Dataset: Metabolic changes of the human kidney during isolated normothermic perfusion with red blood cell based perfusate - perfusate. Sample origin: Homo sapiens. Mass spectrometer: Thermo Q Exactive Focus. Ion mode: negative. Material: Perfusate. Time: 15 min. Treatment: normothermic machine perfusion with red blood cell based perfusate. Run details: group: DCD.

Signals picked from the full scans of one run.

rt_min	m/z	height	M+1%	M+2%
11.28	421.042	2.0e5	-	-
11.28	123.022	1.8e5	-	-
11.28	423.038	6.4e4	-	-
11.28	144.030	3.5e4	-	-
11.28	386.039	3.4e4	-	-
11.29	124.040	6.1e4	-	-
11.29	92.975	4.1e4	-	-
11.29	88.040	6.6e4	-	-
11.31	416.096	1.7e5	17	-
11.31	96.986	3.4e4	-	-
11.31	125.900	3.3e4	-	-
11.32	186.986	4.2e4	-	-
11.32	580.162	4.1e4	-	-
11.32	156.005	1.2e5	-	-
11.33	122.907	9.8e4	-	-
11.33	119.001	4.5e4	-	-
11.33	187.025	4.3e4	-	-
11.35	163.025	2.3e5	-	-
11.35	126.056	5.9e4	-	-
11.35	175.036	5.9e4	-	-
11.35	416.597	5.2e4	-	-
11.36	461.980	1.7e5	14	95
11.36	140.917	1.4e5	-	-
11.36	418.031	1.3e5	-	-
11.36	76.970	4.8e4	-	-
11.36	322.055	4.1e4	-	-
11.36	226.072	4.0e4	-	-
11.37	420.027	4.3e4	-	-
11.37	310.054	3.4e4	-	-
11.37	125.900	3.1e4	-	-
11.37	134.894	1.9e5	-	-
11.37	171.006	1.5e5	-	-
11.37	100.985	6.6e4	-	-
11.38	505.166	6.7e4	-	-
11.38	228.876	4.5e4	-	-
11.38	154.062	9.1e4	-	-
11.38	229.012	8.8e4	-	-
11.38	167.983	7.0e4	-	-
11.38	790.243	6.8e4	40	-
11.38	861.267	5.3e4	33	-
